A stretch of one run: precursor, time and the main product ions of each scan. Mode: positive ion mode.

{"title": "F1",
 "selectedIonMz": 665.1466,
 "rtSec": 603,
 "m_z": [663.447, 663.199, 663.106, 662.947, 662.771, 623.401, 621.418, 565.356, 563.377, 526.340, 507.313, 505.334, 497.322, 496.332, 468.301, 449.274, 447.295, 439.278, 438.289, 433.276, 410.262, 409.269, 391.230, 389.251, 381.237, 380.249, 333.191, 313.200, 233.176, 186.126, 175.136, 157.125, 133.090, 117.095, 115.079, 99.085],
 "height": [1000, 554, 653, 360, 571, 275, 350, 203, 422, 177, 182, 419, 205, 167, 296, 315, 520, 264, 171, 153, 249, 251, 285, 433, 201, 184, 151, 169, 173, 146, 406, 221, 155, 489, 218, 145]}

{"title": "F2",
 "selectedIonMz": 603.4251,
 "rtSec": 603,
 "m_z": [564.380, 563.380, 549.361, 547.363, 518.344, 505.334, 492.322, 491.320, 489.320, 460.802, 460.303, 448.300, 447.293, 438.290, 433.275, 431.279, 409.268, 402.262, 389.251, 375.236, 373.241, 313.199, 175.135, 117.096],
 "height": [286, 720, 504, 252, 257, 866, 244, 651, 438, 302, 298, 358, 1000, 336, 676, 469, 262, 241, 916, 635, 267, 331, 401, 506]}

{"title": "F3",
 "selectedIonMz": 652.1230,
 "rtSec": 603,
 "m_z": [649.428, 649.099, 637.413, 621.415, 579.373, 563.375, 521.329, 505.335, 504.329, 475.306, 463.287, 447.294, 446.285, 438.288, 419.262, 417.267, 409.269, 405.243, 389.252, 388.242, 371.242, 347.207, 313.200, 233.175, 175.135, 157.124, 133.090, 117.095, 115.079, 99.085, 87.048],
 "height": [282, 254, 418, 521, 356, 548, 318, 863, 262, 383, 369, 1000, 367, 335, 267, 292, 291, 437, 686, 299, 259, 287, 302, 310, 643, 261, 309, 847, 376, 279, 315]}

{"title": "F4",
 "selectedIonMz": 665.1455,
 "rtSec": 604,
 "m_z": [663.444, 663.198, 663.107, 662.948, 662.770, 623.398, 621.419, 565.355, 563.376, 526.342, 507.316, 505.336, 497.322, 468.299, 467.305, 449.271, 447.293, 439.280, 438.289, 410.259, 409.267, 391.231, 389.251, 381.238, 380.246, 371.243, 313.199, 233.177, 177.117, 175.136, 157.126, 133.090, 117.095, 115.080, 99.085, 87.049],
 "height": [1000, 479, 827, 392, 799, 235, 329, 241, 372, 185, 159, 420, 291, 275, 174, 202, 517, 229, 170, 250, 241, 195, 420, 205, 163, 172, 168, 268, 175, 463, 176, 158, 533, 178, 157, 212]}

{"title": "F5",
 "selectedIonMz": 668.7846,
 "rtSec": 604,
 "m_z": [668.784, 623.399, 621.416, 565.355, 563.377, 555.365, 526.344, 507.314, 505.334, 497.823, 497.322, 496.332, 468.300, 467.306, 449.273, 447.293, 439.277, 438.287, 410.260, 409.265, 391.230, 389.251, 381.238, 380.246, 371.241, 313.200, 233.177, 186.126, 177.116, 175.136, 133.090, 117.095, 99.084],
 "height": [1000, 51, 100, 37, 116, 47, 56, 38, 101, 35, 60, 40, 89, 48, 72, 128, 80, 47, 78, 60, 66, 109, 60, 61, 49, 43, 42, 41, 43, 72, 42, 88, 41]}

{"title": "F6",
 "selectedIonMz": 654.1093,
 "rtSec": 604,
 "m_z": [654.109, 652.444, 652.192, 651.941, 637.414, 621.417, 579.371, 563.376, 533.347, 521.329, 505.333, 504.331, 475.305, 467.310, 463.289, 447.291, 446.286, 438.287, 433.277, 417.264, 409.269, 405.248, 389.252, 388.244, 380.248, 347.206, 331.211, 313.199, 186.127, 175.137, 157.126, 117.095, 99.085],
 "height": [1000, 81, 118, 79, 52, 68, 42, 74, 38, 32, 81, 61, 63, 38, 52, 115, 75, 55, 45, 54, 57, 48, 81, 40, 41, 33, 36, 33, 36, 44, 34, 81, 41]}

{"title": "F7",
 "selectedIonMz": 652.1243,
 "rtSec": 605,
 "m_z": [637.414, 621.419, 579.372, 563.378, 533.350, 521.330, 506.338, 505.334, 504.328, 475.309, 467.307, 463.289, 447.294, 446.284, 438.292, 417.265, 409.269, 405.246, 389.250, 380.245, 347.206, 233.176, 186.128, 175.136, 157.126, 133.090, 117.095, 115.080, 99.085, 87.049],
 "height": [454, 759, 542, 691, 339, 425, 288, 899, 388, 424, 300, 493, 1000, 402, 397, 368, 406, 510, 844, 364, 428, 372, 313, 666, 388, 333, 792, 325, 371, 307]}

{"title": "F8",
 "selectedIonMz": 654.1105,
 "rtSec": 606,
 "m_z": [654.111, 652.444, 652.190, 651.942, 637.414, 621.420, 579.371, 563.379, 521.332, 506.341, 505.337, 504.329, 475.812, 475.309, 467.311, 463.288, 447.294, 446.288, 438.290, 417.268, 409.270, 405.247, 389.252, 388.245, 380.251, 371.242, 359.225, 347.207, 331.211, 313.202, 233.177, 186.127, 175.137, 157.126, 117.095, 99.085],
 "height": [1000, 106, 98, 58, 47, 80, 44, 69, 44, 37, 105, 56, 38, 65, 49, 54, 129, 90, 53, 68, 52, 65, 100, 62, 38, 41, 41, 42, 41, 38, 41, 38, 54, 38, 91, 39]}

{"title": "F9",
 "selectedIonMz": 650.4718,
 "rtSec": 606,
 "m_z": [648.764, 648.432, 648.101, 637.416, 621.420, 579.375, 563.378, 521.330, 505.335, 504.325, 475.307, 463.289, 447.293, 446.286, 438.289, 417.266, 409.271, 405.247, 389.253, 388.249, 380.247, 371.240, 347.205, 313.201, 233.178, 186.128, 175.137, 157.124, 133.090, 117.096, 115.080, 99.085],
 "height": [312, 413, 337, 546, 733, 333, 635, 445, 855, 413, 381, 414, 1000, 435, 347, 468, 449, 516, 888, 369, 376, 269, 324, 357, 339, 304, 581, 269, 266, 776, 378, 288]}

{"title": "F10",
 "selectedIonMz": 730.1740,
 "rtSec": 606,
 "m_z": [727.972, 727.478, 727.152, 726.820, 726.482, 723.487, 697.444, 679.456, 665.448, 651.426, 621.417, 607.406, 581.352, 564.380, 563.373, 534.338, 505.327, 477.303, 447.289, 433.278, 389.246, 371.242, 349.187, 313.200, 233.177, 177.114, 175.136, 157.125, 133.090, 117.095, 115.080, 108.092, 99.085, 89.064, 87.049],
 "height": [189, 416, 379, 533, 534, 211, 204, 329, 182, 185, 337, 196, 197, 186, 466, 198, 569, 195, 497, 239, 352, 182, 204, 187, 421, 180, 543, 491, 381, 1000, 431, 178, 483, 199, 261]}

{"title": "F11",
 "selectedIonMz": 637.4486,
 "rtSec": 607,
 "m_z": [635.667, 635.419, 635.167, 634.917, 634.427, 621.420, 593.388, 563.376, 535.345, 511.334, 506.338, 505.335, 482.818, 482.314, 477.302, 467.313, 453.297, 447.294, 438.793, 424.275, 419.263, 409.269, 395.255, 389.251, 380.248, 361.222, 313.200, 233.178, 186.127, 175.136, 157.125, 117.096],
 "height": [342, 559, 593, 324, 363, 672, 544, 842, 479, 326, 284, 828, 270, 313, 523, 305, 407, 1000, 296, 382, 663, 332, 325, 702, 332, 342, 270, 417, 283, 482, 343, 768]}

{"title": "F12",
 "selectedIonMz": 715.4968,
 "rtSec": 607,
 "m_z": [712.818, 712.477, 712.141, 711.801, 711.459, 709.477, 695.456, 679.461, 667.423, 653.410, 651.427, 637.412, 621.419, 593.386, 563.373, 535.345, 505.334, 477.301, 467.310, 463.292, 454.284, 447.296, 433.277, 396.246, 389.254, 363.203, 291.219, 233.177, 186.127, 175.136, 157.126, 133.090, 117.095, 115.079, 99.086, 87.048],
 "height": [317, 995, 856, 294, 307, 444, 350, 345, 333, 292, 355, 327, 525, 318, 459, 296, 429, 330, 309, 313, 317, 589, 316, 300, 329, 327, 341, 641, 310, 1000, 694, 677, 1000, 392, 712, 427]}

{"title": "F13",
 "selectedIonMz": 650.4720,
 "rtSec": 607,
 "m_z": [648.768, 648.431, 648.102, 637.412, 622.422, 621.416, 579.370, 563.378, 533.345, 521.330, 505.336, 504.330, 475.309, 467.309, 463.287, 447.294, 446.287, 438.290, 417.269, 409.267, 405.247, 389.252, 388.247, 380.248, 351.231, 347.208, 331.210, 313.200, 233.178, 186.129, 175.136, 157.127, 133.090, 117.095, 115.080, 99.085],
 "height": [610, 890, 802, 614, 313, 635, 413, 588, 307, 382, 805, 333, 459, 305, 446, 946, 608, 390, 453, 506, 430, 804, 322, 312, 320, 293, 293, 324, 372, 305, 651, 333, 283, 1000, 303, 298]}

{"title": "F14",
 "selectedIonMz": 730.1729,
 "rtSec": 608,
 "m_z": [727.979, 727.481, 727.150, 726.815, 726.482, 697.437, 679.458, 639.391, 621.419, 607.407, 563.375, 534.342, 523.305, 506.335, 505.331, 491.318, 476.296, 465.268, 447.290, 438.288, 409.269, 407.229, 389.247, 380.247, 349.182, 313.199, 233.178, 177.116, 175.136, 157.125, 133.090, 117.095, 115.079, 99.085, 89.065, 87.050],
 "height": [241, 534, 483, 619, 691, 371, 517, 262, 487, 205, 566, 217, 223, 221, 633, 204, 268, 211, 771, 255, 271, 237, 595, 218, 308, 221, 461, 212, 745, 620, 353, 1000, 344, 439, 205, 245]}

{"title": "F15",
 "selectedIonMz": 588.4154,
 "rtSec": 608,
 "m_z": [564.378, 563.381, 525.357, 506.343, 505.335, 496.335, 467.815, 467.312, 448.299, 447.294, 445.286, 438.797, 438.291, 429.289, 409.768, 409.267, 389.252, 380.751, 380.246, 371.242, 351.730, 331.208, 313.200, 233.179, 186.127, 175.135, 157.122, 117.096, 81.035],
 "height": [261, 719, 182, 336, 903, 412, 226, 398, 370, 1000, 179, 184, 537, 174, 241, 444, 814, 193, 320, 389, 160, 358, 315, 167, 319, 370, 156, 386, 151]}

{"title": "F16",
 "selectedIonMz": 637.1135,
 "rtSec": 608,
 "m_z": [635.417, 635.170, 634.914, 622.422, 621.419, 593.389, 563.375, 549.363, 535.346, 511.336, 505.335, 482.316, 477.304, 453.796, 453.295, 448.297, 447.294, 438.291, 424.274, 419.262, 409.269, 395.255, 389.251, 380.248, 366.234, 361.220, 233.178, 175.135, 157.107, 117.096, 115.080, 99.085],
 "height": [451, 345, 262, 290, 778, 587, 646, 261, 517, 315, 900, 335, 469, 273, 463, 312, 1000, 373, 485, 742, 385, 341, 693, 394, 279, 448, 339, 644, 250, 695, 245, 289]}

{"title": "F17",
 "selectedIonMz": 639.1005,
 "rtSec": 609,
 "m_z": [639.100, 622.422, 621.418, 593.388, 563.378, 535.346, 511.337, 505.337, 482.316, 477.306, 467.311, 453.795, 453.294, 448.298, 447.294, 438.291, 424.275, 419.263, 409.269, 395.252, 389.253, 380.248, 371.242, 366.234, 361.222, 313.201, 186.128, 175.137, 117.095, 99.085],
 "height": [1000, 20, 47, 39, 55, 28, 19, 55, 38, 38, 24, 18, 38, 19, 63, 26, 32, 32, 25, 37, 72, 27, 21, 19, 32, 23, 17, 35, 43, 19]}

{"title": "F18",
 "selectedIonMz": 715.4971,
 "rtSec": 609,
 "m_z": [712.807, 712.468, 712.140, 711.810, 711.453, 679.461, 665.443, 653.406, 621.420, 607.398, 595.366, 563.379, 541.347, 512.326, 505.333, 483.304, 454.284, 447.293, 431.282, 425.264, 421.243, 409.268, 396.242, 389.254, 375.237, 363.201, 233.179, 186.127, 177.116, 175.137, 157.125, 133.090, 117.095, 115.080, 99.085, 87.048],
 "height": [229, 537, 557, 316, 359, 442, 191, 241, 401, 204, 278, 418, 203, 200, 422, 287, 321, 475, 204, 315, 178, 190, 216, 473, 168, 245, 456, 257, 196, 749, 416, 250, 1000, 298, 227, 201]}

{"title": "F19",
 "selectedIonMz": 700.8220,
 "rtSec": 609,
 "m_z": [698.960, 698.460, 698.133, 697.802, 697.465, 695.455, 679.458, 667.428, 621.418, 609.380, 563.374, 548.354, 519.335, 505.335, 477.306, 475.308, 461.293, 453.292, 447.294, 439.278, 433.276, 419.263, 409.269, 389.249, 377.221, 233.177, 175.136, 157.126, 133.090, 117.096, 115.079, 99.085],
 "height": [274, 546, 400, 825, 915, 297, 380, 303, 428, 315, 504, 360, 303, 560, 322, 289, 328, 288, 551, 293, 313, 341, 327, 542, 335, 485, 831, 580, 531, 1000, 490, 461]}

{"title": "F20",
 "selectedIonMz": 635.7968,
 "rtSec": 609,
 "m_z": [621.420, 593.387, 564.380, 563.376, 535.346, 511.339, 505.336, 482.317, 477.303, 467.313, 453.296, 447.294, 438.292, 433.279, 424.778, 424.277, 419.262, 409.269, 395.250, 389.254, 380.247, 375.238, 371.243, 361.221, 331.211, 313.199, 233.178, 175.136, 157.126, 117.095],
 "height": [712, 454, 281, 605, 400, 367, 659, 476, 514, 299, 391, 1000, 312, 306, 254, 562, 621, 401, 337, 760, 422, 249, 292, 406, 326, 281, 325, 531, 307, 956]}

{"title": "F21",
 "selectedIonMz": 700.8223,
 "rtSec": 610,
 "m_z": [698.959, 698.460, 698.136, 697.801, 697.466, 679.460, 667.428, 665.451, 621.419, 563.378, 551.340, 519.335, 505.335, 491.321, 461.292, 447.294, 433.279, 432.273, 419.263, 410.258, 403.251, 389.252, 380.248, 233.178, 186.127, 175.137, 157.125, 151.091, 133.090, 117.095, 115.080, 99.086, 87.049],
 "height": [251, 293, 262, 419, 594, 361, 351, 238, 457, 420, 234, 338, 469, 234, 254, 501, 274, 237, 252, 238, 239, 446, 229, 373, 248, 629, 408, 234, 389, 1000, 310, 428, 273]}

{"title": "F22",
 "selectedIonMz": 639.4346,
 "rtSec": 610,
 "m_z": [639.436, 621.418, 593.386, 563.375, 535.345, 511.337, 506.339, 505.336, 482.315, 477.304, 467.312, 453.796, 453.295, 447.294, 438.289, 424.273, 419.264, 409.769, 409.267, 395.254, 389.250, 380.250, 371.243, 366.233, 361.222, 351.228, 331.213, 313.202, 175.136, 117.095],
 "height": [1000, 83, 59, 74, 39, 41, 31, 70, 41, 55, 46, 37, 59, 101, 67, 58, 61, 30, 48, 63, 74, 38, 33, 38, 42, 39, 29, 32, 44, 71]}

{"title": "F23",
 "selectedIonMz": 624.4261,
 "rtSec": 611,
 "m_z": [624.425, 622.427, 622.035, 621.415, 607.406, 563.375, 549.361, 518.346, 505.335, 491.323, 489.826, 489.324, 467.309, 460.804, 460.303, 447.295, 438.289, 433.278, 431.784, 431.282, 409.269, 402.765, 402.262, 389.254, 380.249, 375.238, 373.240, 331.210, 313.200, 233.178, 175.137, 117.095],
 "height": [1000, 32, 27, 60, 23, 39, 33, 31, 65, 28, 20, 35, 20, 21, 35, 76, 29, 43, 22, 38, 26, 21, 44, 56, 31, 32, 22, 24, 33, 22, 32, 49]}

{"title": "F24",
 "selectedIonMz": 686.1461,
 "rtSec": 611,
 "m_z": [683.457, 683.202, 683.128, 682.950, 682.792, 682.701, 682.448, 681.442, 679.463, 651.427, 621.421, 607.401, 593.381, 563.375, 535.345, 505.335, 497.322, 491.323, 477.304, 449.274, 447.296, 439.283, 433.279, 419.261, 410.264, 395.253, 391.233, 389.253, 233.178, 177.117, 175.136, 157.125, 117.096, 115.080, 99.085, 89.065],
 "height": [629, 233, 834, 411, 620, 296, 260, 253, 392, 271, 338, 230, 249, 302, 257, 363, 274, 268, 239, 263, 454, 240, 292, 280, 249, 238, 283, 297, 262, 230, 510, 338, 1000, 318, 300, 242]}

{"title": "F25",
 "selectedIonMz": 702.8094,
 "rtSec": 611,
 "m_z": [702.809, 699.974, 699.724, 699.471, 679.460, 667.428, 621.418, 609.381, 577.378, 563.378, 548.354, 519.335, 505.337, 491.320, 490.315, 461.292, 447.293, 438.793, 438.289, 433.279, 432.270, 409.268, 403.253, 389.252, 380.248, 377.214, 374.232, 313.200, 233.178, 175.136, 157.126, 151.088, 133.090, 117.095, 115.080, 99.085],
 "height": [1000, 74, 83, 53, 60, 46, 76, 37, 35, 52, 42, 43, 74, 42, 83, 59, 92, 33, 42, 42, 67, 37, 45, 66, 36, 39, 47, 34, 42, 54, 49, 49, 52, 92, 34, 34]}

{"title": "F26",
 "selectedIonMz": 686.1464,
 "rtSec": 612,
 "m_z": [683.459, 683.129, 682.792, 682.452, 681.442, 679.462, 651.430, 623.401, 621.420, 593.390, 579.369, 565.359, 563.374, 507.315, 505.334, 482.314, 468.302, 449.271, 447.294, 439.281, 419.259, 417.267, 410.257, 409.267, 405.243, 391.231, 389.253, 233.177, 175.136, 157.128, 133.089, 117.095, 115.080, 99.085, 87.048],
 "height": [465, 579, 521, 353, 344, 422, 264, 319, 449, 287, 271, 247, 427, 283, 470, 298, 363, 280, 515, 320, 261, 240, 261, 300, 244, 296, 418, 339, 752, 278, 239, 1000, 318, 427, 270]}

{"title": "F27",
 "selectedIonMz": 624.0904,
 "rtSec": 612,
 "m_z": [624.091, 622.424, 621.420, 607.406, 563.375, 549.361, 505.337, 496.332, 491.321, 489.826, 489.322, 467.307, 460.303, 448.298, 447.294, 438.291, 433.278, 431.281, 409.267, 402.761, 402.260, 389.252, 380.248, 375.237, 373.238, 331.211, 317.196, 313.202, 175.135, 117.095],
 "height": [1000, 24, 49, 37, 47, 31, 52, 18, 41, 18, 36, 19, 32, 19, 62, 31, 60, 38, 26, 18, 33, 49, 17, 47, 22, 27, 20, 24, 27, 44]}

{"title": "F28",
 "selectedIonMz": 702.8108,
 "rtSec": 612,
 "m_z": [702.809, 700.224, 699.975, 699.723, 699.475, 679.462, 622.425, 621.416, 577.375, 563.378, 548.355, 519.333, 505.336, 491.318, 490.813, 490.313, 461.794, 461.293, 447.293, 438.291, 435.257, 432.271, 409.269, 403.253, 389.252, 380.247, 377.216, 374.228, 371.241, 233.177, 175.136, 157.125, 151.088, 133.090, 117.095, 99.085],
 "height": [1000, 42, 56, 78, 64, 71, 36, 68, 42, 76, 42, 60, 76, 42, 37, 72, 36, 73, 104, 43, 44, 65, 58, 47, 83, 37, 42, 36, 35, 43, 68, 37, 54, 40, 92, 45]}

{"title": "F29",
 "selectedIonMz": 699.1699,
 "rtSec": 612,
 "m_z": [697.466, 697.131, 696.795, 679.460, 667.424, 621.418, 609.385, 577.377, 563.378, 519.338, 505.335, 493.296, 490.315, 467.312, 461.294, 447.294, 438.290, 435.258, 433.279, 432.274, 409.268, 403.253, 389.252, 380.246, 377.216, 319.173, 313.202, 233.177, 175.137, 157.125, 151.089, 133.089, 117.095, 115.079, 99.084],
 "height": [759, 1000, 842, 323, 248, 368, 160, 162, 338, 183, 420, 150, 227, 179, 235, 408, 206, 195, 162, 166, 185, 164, 397, 187, 198, 190, 175, 241, 414, 229, 168, 192, 490, 182, 163]}

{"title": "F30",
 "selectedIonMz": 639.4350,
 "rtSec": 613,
 "m_z": [639.434, 636.938, 621.418, 593.385, 563.377, 511.334, 505.333, 496.333, 482.315, 477.302, 453.297, 447.294, 438.289, 433.276, 424.276, 419.261, 409.271, 395.253, 389.252, 380.249, 371.238, 366.236, 361.224, 313.200, 233.178, 175.136, 157.127, 117.095],
 "height": [1000, 42, 79, 57, 57, 44, 99, 41, 57, 65, 61, 117, 44, 40, 69, 63, 57, 52, 97, 43, 41, 50, 41, 52, 39, 55, 56, 105]}

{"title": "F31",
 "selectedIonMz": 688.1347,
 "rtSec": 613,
 "m_z": [688.136, 681.440, 679.460, 623.399, 621.420, 563.378, 555.366, 526.344, 507.318, 505.335, 497.825, 497.324, 496.327, 475.310, 468.803, 468.303, 467.311, 449.275, 447.294, 446.289, 439.282, 438.288, 433.280, 417.268, 410.260, 409.270, 391.235, 389.253, 381.239, 313.202, 233.179, 175.137, 157.126, 117.095, 99.085, 81.037],
 "height": [1000, 61, 75, 44, 76, 84, 38, 50, 42, 79, 40, 73, 40, 38, 39, 77, 61, 47, 91, 41, 75, 61, 40, 42, 73, 50, 54, 83, 56, 47, 46, 62, 39, 106, 59, 39]}

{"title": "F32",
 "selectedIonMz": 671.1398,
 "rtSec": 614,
 "m_z": [669.434, 668.788, 668.453, 668.121, 665.447, 637.414, 621.422, 579.375, 563.379, 521.332, 505.338, 504.328, 491.320, 477.306, 475.308, 463.290, 447.294, 446.287, 438.288, 433.279, 419.263, 417.268, 409.267, 405.248, 389.252, 388.247, 233.179, 186.128, 175.137, 157.127, 133.090, 117.096, 99.085, 87.049],
 "height": [467, 576, 799, 1000, 295, 375, 472, 357, 463, 371, 638, 374, 285, 285, 396, 523, 754, 398, 271, 313, 331, 349, 302, 406, 496, 273, 360, 341, 733, 388, 325, 967, 445, 279]}

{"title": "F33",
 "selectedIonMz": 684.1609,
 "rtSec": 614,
 "m_z": [682.455, 682.124, 681.446, 680.471, 679.460, 623.402, 621.420, 565.356, 563.378, 526.341, 507.315, 505.336, 497.326, 468.302, 467.308, 449.274, 447.295, 439.281, 438.289, 410.261, 409.269, 391.231, 389.253, 381.237, 380.247, 371.243, 333.191, 331.215, 313.201, 233.178, 175.136, 157.126, 133.090, 117.096, 115.080, 99.085],
 "height": [1000, 757, 304, 194, 445, 296, 428, 224, 291, 214, 182, 385, 333, 341, 195, 236, 596, 319, 241, 240, 280, 292, 469, 221, 188, 180, 190, 182, 242, 259, 560, 250, 198, 631, 222, 294]}

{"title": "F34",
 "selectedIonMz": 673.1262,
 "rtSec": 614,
 "m_z": [673.125, 671.441, 637.417, 621.419, 579.373, 563.378, 521.333, 505.338, 504.331, 496.332, 475.310, 467.312, 463.293, 447.296, 446.288, 433.276, 419.262, 417.269, 409.270, 405.246, 389.254, 388.247, 380.249, 233.177, 175.136, 157.126, 133.090, 117.096, 115.079, 87.049],
 "height": [1000, 29, 25, 49, 28, 49, 27, 56, 39, 27, 29, 25, 27, 69, 43, 31, 29, 46, 36, 28, 49, 29, 32, 27, 29, 33, 24, 83, 30, 31]}

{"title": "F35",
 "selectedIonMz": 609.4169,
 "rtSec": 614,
 "m_z": [609.416, 564.379, 563.378, 525.350, 505.336, 496.836, 496.333, 467.809, 467.315, 448.296, 447.294, 438.791, 438.289, 429.283, 409.774, 409.270, 389.253, 380.748, 380.250, 371.244, 351.226, 331.213, 313.201, 233.178, 186.129, 175.137, 157.125, 157.107, 117.096, 115.080, 99.086],
 "height": [1000, 19, 63, 17, 71, 15, 28, 18, 31, 20, 75, 12, 33, 13, 20, 42, 75, 14, 34, 24, 23, 26, 24, 15, 13, 26, 15, 17, 47, 17, 13]}

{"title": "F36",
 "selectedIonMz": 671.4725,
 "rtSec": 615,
 "m_z": [668.455, 651.430, 637.418, 621.423, 579.374, 563.379, 533.351, 521.330, 505.338, 504.330, 475.310, 463.289, 447.296, 446.291, 438.291, 433.277, 419.263, 417.268, 409.271, 405.245, 389.254, 380.248, 371.244, 347.207, 233.178, 186.128, 175.138, 157.128, 133.091, 117.096, 115.080, 99.085, 87.049],
 "height": [351, 289, 384, 567, 329, 472, 309, 280, 673, 272, 293, 417, 633, 282, 281, 283, 253, 440, 378, 397, 511, 308, 259, 237, 313, 249, 555, 350, 238, 1000, 284, 240, 258]}

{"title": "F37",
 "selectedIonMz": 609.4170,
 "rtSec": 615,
 "m_z": [609.417, 564.382, 563.379, 561.368, 554.374, 525.858, 525.357, 506.341, 505.338, 503.327, 496.834, 496.332, 467.312, 448.298, 447.295, 445.280, 438.795, 438.291, 429.288, 409.772, 409.271, 390.255, 389.254, 380.752, 380.250, 371.243, 351.230, 331.213, 313.202, 233.178, 175.137, 157.127, 157.107, 117.096],
 "height": [1000, 25, 62, 13, 16, 14, 19, 20, 75, 13, 13, 26, 37, 21, 94, 15, 12, 37, 18, 17, 45, 16, 78, 16, 34, 23, 18, 18, 28, 18, 27, 13, 17, 41]}

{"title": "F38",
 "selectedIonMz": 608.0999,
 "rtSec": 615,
 "m_z": [564.382, 563.380, 554.369, 545.370, 525.354, 506.343, 505.337, 496.831, 496.334, 487.328, 467.813, 467.316, 448.298, 447.295, 445.279, 438.795, 438.293, 429.287, 409.771, 409.271, 390.259, 389.253, 380.250, 371.246, 351.227, 331.211, 313.202, 233.177, 186.128, 175.136, 157.109, 117.095],
 "height": [300, 772, 211, 166, 219, 229, 901, 162, 363, 163, 248, 382, 207, 1000, 183, 337, 549, 183, 240, 433, 193, 847, 476, 228, 190, 309, 245, 206, 254, 454, 192, 487]}

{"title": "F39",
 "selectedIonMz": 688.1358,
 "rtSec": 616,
 "m_z": [688.135, 681.446, 679.466, 623.404, 621.424, 565.361, 563.382, 526.848, 526.347, 507.319, 505.337, 497.829, 497.326, 496.330, 468.803, 468.305, 467.311, 449.275, 447.295, 439.282, 438.290, 410.261, 409.270, 391.232, 389.254, 381.238, 380.249, 371.243, 333.191, 233.178, 186.128, 177.117, 175.137, 117.096, 99.085],
 "height": [1000, 64, 82, 38, 88, 42, 84, 37, 55, 38, 79, 38, 60, 52, 41, 75, 42, 59, 114, 91, 64, 74, 55, 59, 77, 47, 39, 40, 37, 37, 41, 42, 56, 81, 36]}

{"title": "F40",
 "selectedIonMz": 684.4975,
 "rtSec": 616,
 "m_z": [682.794, 682.455, 682.124, 681.447, 679.465, 623.399, 621.421, 565.357, 563.376, 555.367, 526.345, 507.321, 505.335, 497.326, 468.304, 467.312, 449.274, 447.294, 439.283, 438.290, 410.262, 409.272, 391.234, 389.254, 381.242, 380.249, 331.213, 313.201, 233.179, 186.129, 177.117, 175.138, 157.125, 117.096, 115.080, 99.085],
 "height": [637, 1000, 725, 275, 396, 249, 421, 227, 371, 170, 228, 173, 435, 253, 276, 213, 198, 626, 324, 266, 284, 258, 280, 365, 171, 229, 174, 205, 197, 224, 196, 400, 191, 446, 166, 179]}

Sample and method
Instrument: impact
Study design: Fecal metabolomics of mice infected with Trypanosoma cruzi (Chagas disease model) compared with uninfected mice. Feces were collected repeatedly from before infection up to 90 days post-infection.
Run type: pooled QC
Method: LC-MS C18 positive ESI, maXis Impact
Accession: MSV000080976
